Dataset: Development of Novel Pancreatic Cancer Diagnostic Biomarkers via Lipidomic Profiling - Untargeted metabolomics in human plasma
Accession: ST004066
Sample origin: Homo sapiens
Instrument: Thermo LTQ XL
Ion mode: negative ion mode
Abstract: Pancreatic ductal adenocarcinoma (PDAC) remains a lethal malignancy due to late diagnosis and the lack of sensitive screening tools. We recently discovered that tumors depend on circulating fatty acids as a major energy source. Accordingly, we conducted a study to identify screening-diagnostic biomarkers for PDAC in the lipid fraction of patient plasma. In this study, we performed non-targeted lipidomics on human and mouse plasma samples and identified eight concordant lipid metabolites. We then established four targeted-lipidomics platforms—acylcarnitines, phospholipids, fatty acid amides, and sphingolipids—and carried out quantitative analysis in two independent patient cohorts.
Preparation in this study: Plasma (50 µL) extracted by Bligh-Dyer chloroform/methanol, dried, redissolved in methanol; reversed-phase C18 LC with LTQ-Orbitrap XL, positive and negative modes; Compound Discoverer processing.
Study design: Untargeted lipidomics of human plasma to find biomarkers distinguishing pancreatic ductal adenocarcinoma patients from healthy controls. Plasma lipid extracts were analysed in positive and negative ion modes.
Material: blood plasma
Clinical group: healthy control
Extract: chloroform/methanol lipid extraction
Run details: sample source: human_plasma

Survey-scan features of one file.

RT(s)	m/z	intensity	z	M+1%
12	91.0	1.2e6	-	-
12	232.9	6.8e4	-	-
21	205.0	5.6e4	-	-
23	91.0	6.6e5	-	-
30	91.0	1.3e6	-	-
30	232.9	7.7e4	-	-
38	157.0	6.9e4	-	-
40	91.0	1.7e6	-	-
49	91.0	6.4e5	-	-
54	91.0	5.3e5	-	-
60	197.8	4.5e5	-	-
60	195.8	3.3e5	-	-
61	162.8	6.8e5	-	-
61	160.8	6.8e5	-	-
62	94.9	1.8e6	-	-
62	150.9	1.3e6	-	-
62	152.9	1.2e6	-	-
62	81.0	5.1e5	-	-
62	154.9	3.9e5	-	-
62	96.9	3.5e5	-	-
62	92.9	1.5e6	-	-
62	217.0	1.5e6	-	-
62	268.8	8.3e5	-	-
62	210.8	6.8e5	-	-
62	208.8	5.5e5	-	-
62	270.8	5.1e5	-	-
62	266.8	5.1e5	-	-
63	215.0	4.5e6	-	-
66	218.9	3.3e5	-	-
66	220.9	3.2e5	-	-
66	225.1	2.0e6	-	-
67	269.1	5.2e5	-	-
67	129.0	4.6e5	-	-
69	103.0	2.4e6	-	-
69	105.0	8.7e5	-	-
69	228.9	4.2e5	-	-
69	170.9	4.8e5	-	-
71	179.1	2.2e6	-	-
73	113.0	3.9e6	-	-
73	181.0	6.9e5	-	-
73	238.9	5.8e5	-	-
73	249.0	5.7e5	-	-
73	157.0	4.3e5	-	-
73	306.9	2.5e5	-	-
76	89.0	5.2e5	-	-
76	147.0	3.5e5	-	-
77	103.0	3.9e5	-	-
77	92.9	8.0e5	-	-
77	94.9	7.9e5	-	-
77	167.0	3.5e5	-	-
78	150.9	4.6e5	-	-
78	152.9	4.4e5	-	-
78	210.8	2.6e5	-	-
78	108.9	2.2e5	-	-
78	208.8	2.2e5	-	-
80	367.2	8.0e5	-	-
80	129.1	1.2e6	-	-
82	160.8	7.9e5	-	-
83	162.8	7.8e5	-	-
86	197.8	6.5e5	-	-
86	195.8	5.2e5	-	-
86	369.2	3.8e5	-	-
86	199.8	3.1e5	-	-
86	164.8	2.4e5	-	-
89	313.1	1.5e5	-	-
93	154.9	1.5e5	-	-
96	344.0	1.6e5	-	-
96	213.0	1.5e5	-	-
101	410.2	3.7e6	1	22
103	420.2	4.4e6	1	24
103	413.2	2.4e5	-	-
103	374.2	5.8e5	-	-
104	91.0	1.3e6	-	-
105	239.1	2.8e5	-	-
113	154.9	1.3e5	-	-
121	293.2	6.8e5	1	15
122	191.1	5.2e5	-	-
122	255.8	2.6e5	-	-
122	329.2	2.3e5	-	-
123	219.8	1.6e5	-	-
128	221.8	1.1e5	-	-
128	257.8	2.7e5	-	-
130	91.0	1.6e6	-	-
130	164.9	2.0e5	-	-
132	169.0	8.9e4	-	-
135	201.1	7.7e4	-	-
135	97.0	6.8e4	-	-
138	91.0	1.7e6	-	-
138	213.0	2.6e5	-	-
138	160.9	1.5e5	-	-
138	170.9	1.5e5	-	-
141	97.0	7.7e4	-	-
142	119.9	6.5e4	-	-
144	213.1	1.2e5	-	-
146	267.1	1.5e5	-	-
153	119.9	6.1e4	-	-
158	91.0	1.8e6	-	-
158	113.0	1.7e6	-	-
158	103.0	7.5e5	-	-
158	175.0	3.5e5	-	-
